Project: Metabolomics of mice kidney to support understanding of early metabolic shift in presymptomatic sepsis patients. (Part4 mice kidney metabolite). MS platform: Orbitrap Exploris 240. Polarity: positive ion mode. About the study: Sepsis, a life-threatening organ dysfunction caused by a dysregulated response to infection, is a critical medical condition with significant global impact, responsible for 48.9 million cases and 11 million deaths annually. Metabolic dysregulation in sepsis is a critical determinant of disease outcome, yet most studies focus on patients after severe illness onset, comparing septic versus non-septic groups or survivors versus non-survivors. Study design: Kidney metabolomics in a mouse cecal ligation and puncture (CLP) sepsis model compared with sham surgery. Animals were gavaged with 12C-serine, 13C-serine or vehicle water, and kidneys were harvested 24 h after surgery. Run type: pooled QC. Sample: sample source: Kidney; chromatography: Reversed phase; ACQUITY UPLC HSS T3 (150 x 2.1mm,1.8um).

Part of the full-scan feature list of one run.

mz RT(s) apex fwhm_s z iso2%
467.302 424 8.2e5 3 - -
617.328 424 3.7e5 3 - -
378.239 424 3.4e5 5 - -
512.345 424 2.4e5 3 - -
311.143 425 2.0e6 3 - -
588.322 425 1.0e6 3 3 -
602.623 425 8.9e5 3 3 -
819.655 425 8.0e5 5 - -
683.215 425 5.9e5 3 - -
683.048 425 5.8e5 3 3 -
819.856 425 5.1e5 3 - -
820.056 425 4.5e5 3 - -
676.630 425 4.5e5 3 2 -
325.222 425 4.4e5 5 - -
785.268 425 2.8e5 4 - -
785.434 425 2.3e5 8 - -
721.233 425 1.9e6 3 - -
721.066 425 1.5e6 3 3 -
865.278 425 1.4e6 3 - -
443.323 425 1.3e6 3 - -
865.480 425 1.3e6 3 - -
865.077 425 1.3e6 3 - -
865.679 425 1.0e6 3 - -
721.568 425 9.9e5 3 - -
376.225 425 9.1e5 6 - -
489.315 425 8.5e5 3 - -
903.432 425 8.2e5 3 2 -
756.421 425 7.9e5 3 2 -
676.881 425 7.8e5 3 2 -
819.455 425 7.3e5 3 2 -
705.391 425 6.8e5 3 - -
846.467 425 6.5e5 3 1 64
789.851 425 5.4e5 3 - -
723.401 425 5.3e5 3 - -
864.877 425 4.8e5 3 - -
856.454 425 4.6e5 3 - -
865.879 425 4.5e5 3 - -
953.261 425 4.0e5 3 - -
845.666 425 3.3e5 4 - -
782.446 425 3.1e5 4 - -
953.011 425 3.1e5 3 2 -
704.973 425 3.1e5 3 3 -
762.609 425 2.9e5 3 - -
848.165 425 2.8e5 3 - -
881.978 425 2.5e5 4 - -
684.144 425 2.3e5 3 - -
845.967 426 1.9e6 4 - -
846.167 426 1.8e6 3 - -
846.268 426 1.6e6 3 - -
845.866 426 1.5e6 3 2 -
769.152 426 1.5e6 3 - -
449.276 426 1.4e6 4 1 -
769.517 426 1.4e6 3 1 -
771.447 426 1.4e6 3 2 -
769.061 426 1.4e6 3 - -
769.426 426 1.3e6 4 - -
768.971 426 1.1e6 3 - -
838.926 426 1.1e6 3 - -
845.767 426 9.8e5 3 - -
551.959 426 8.9e5 3 3 -
616.388 426 8.3e5 3 3 -
939.850 426 8.0e5 3 - -
705.140 426 7.6e5 4 - -
471.258 426 7.1e5 3 - -
770.610 426 6.8e5 3 - -
939.741 426 6.5e5 3 3 -
769.608 426 6.0e5 3 - -
839.431 426 4.2e5 3 - -
939.629 426 4.0e5 3 3 -
664.330 426 4.0e5 3 - -
771.333 426 3.4e5 3 - -
847.570 426 2.7e5 4 - -
769.790 426 2.6e5 3 - -
825.212 427 1.9e6 3 - -
824.963 427 1.7e6 3 2 -
86.096 427 1.4e6 5 - -
812.941 427 1.2e6 3 2 -
670.380 427 8.9e5 3 - -
511.328 427 8.6e5 3 - -
748.383 427 8.0e5 3 3 -
670.581 427 8.0e5 3 - -
656.374 427 7.9e5 4 - -
656.172 427 7.9e5 3 - -
88.021 427 7.8e5 3 - -
784.939 427 7.2e5 5 - -
819.712 427 6.3e5 3 2 -
705.223 427 5.4e5 4 - -
620.009 427 5.4e5 3 - -
837.472 427 5.3e5 3 2 -
769.701 427 3.7e5 3 - -
620.677 427 3.7e5 3 - -
784.688 427 3.6e5 9 - -
199.180 427 3.1e5 6 - -
770.881 427 3.0e5 3 - -
804.570 427 2.8e5 7 - -
146.117 427 1.7e6 5 - -
776.819 427 1.5e6 3 - -
971.021 427 1.4e6 3 - -
970.771 427 1.3e6 3 2 -
777.019 427 1.3e6 3 - -
777.420 427 9.1e5 6 - -
752.678 427 7.5e5 3 - -
544.317 427 6.8e5 3 - -
776.616 427 6.6e5 4 - -
752.929 427 5.6e5 3 - -
970.520 427 5.3e5 3 - -
656.573 427 4.5e5 3 - -
838.226 427 4.3e5 3 - -
228.232 427 3.7e5 3 - -
852.695 428 1.5e6 3 2 -
746.078 428 1.3e6 3 - -
529.300 428 1.2e6 3 1 -
777.219 428 1.2e6 3 - -
698.908 428 1.0e6 3 2 -
745.410 428 9.1e5 3 1 -
533.341 428 9.0e5 3 - -
852.443 428 8.8e5 3 2 -
770.097 428 7.5e5 3 3 -
297.158 428 7.3e5 4 - -
971.523 428 6.7e5 3 - -
466.274 428 6.6e5 3 - -
682.356 428 6.6e5 3 - -
895.294 428 6.4e5 3 - -
539.378 428 6.3e5 3 - -
796.444 428 4.4e5 4 3 -
227.175 428 4.3e5 5 - -
682.556 428 4.2e5 3 - -
429.308 428 3.1e5 4 - -
845.918 429 1.9e6 3 2 -
507.318 429 1.6e6 3 1 -
894.691 429 1.6e6 3 - -
894.492 429 1.3e6 3 - -
564.281 429 1.2e6 3 3 -
894.891 429 1.2e6 3 - -
821.206 429 1.1e6 3 - -
806.954 429 1.0e6 2 2 -
627.689 429 5.4e5 3 - -
335.134 429 4.9e5 3 - -
628.357 429 4.3e5 3 - -
301.162 429 4.2e5 3 - -
780.402 429 3.3e5 5 - -
682.757 429 2.8e5 3 - -
697.899 429 1.4e6 3 2 -
807.203 429 1.4e6 3 2 -
697.648 429 8.9e5 3 1 -
638.691 429 8.0e5 3 3 -
555.355 429 6.9e5 3 - -
860.212 429 4.9e5 3 - -
229.144 429 4.5e5 4 - -
750.852 429 4.3e5 3 - -
844.458 429 3.6e5 3 - -
675.267 429 2.9e5 4 - -
753.179 429 2.9e5 3 - -
806.452 429 2.7e5 3 - -
750.407 430 1.5e6 3 - -
750.518 430 1.4e6 3 - -
698.148 430 1.3e6 3 - -
764.745 430 1.3e6 3 - -
688.270 430 1.2e6 3 - -
750.296 430 1.2e6 3 3 -
764.633 430 1.1e6 4 3 -
688.471 430 9.8e5 3 - -
675.467 430 9.2e5 3 - -
675.368 430 8.3e5 3 - -
675.567 430 8.2e5 3 - -
764.522 430 7.2e5 3 3 -
374.229 430 7.1e5 3 - -
675.767 430 6.8e5 3 - -
675.667 430 6.8e5 3 - -
688.169 430 6.6e5 3 2 -
844.206 430 6.6e5 3 - -
750.185 430 6.4e5 3 - -
819.266 430 6.3e5 3 - -
765.079 430 6.2e5 4 3 -
757.131 430 5.6e5 3 - -
844.081 430 5.3e5 3 - -
107.085 430 5.0e5 6 - -
819.063 430 4.7e5 2 - -
455.739 430 4.2e5 2 - -
169.122 430 3.3e5 7 - -
874.474 430 3.2e5 4 - -
724.400 430 2.2e5 3 - -
705.792 430 1.1e6 3 - -
688.371 430 9.9e5 3 - -
536.343 430 8.9e5 3 - -
865.808 430 8.7e5 3 - -
834.442 430 7.6e5 3 2 -
699.880 430 7.0e5 3 - -
614.839 430 6.6e5 3 - -
705.937 430 6.5e5 3 - -
750.740 430 6.4e5 3 - -
358.270 430 5.9e5 7 - -
866.142 430 5.9e5 3 - -
151.112 430 5.8e5 5 - -
823.423 430 5.7e5 3 - -
822.922 430 5.7e5 3 3 -
705.505 430 5.6e5 4 - -
699.680 430 5.4e5 3 - -
777.310 430 4.6e5 3 3 -
223.130 430 4.2e5 3 - -
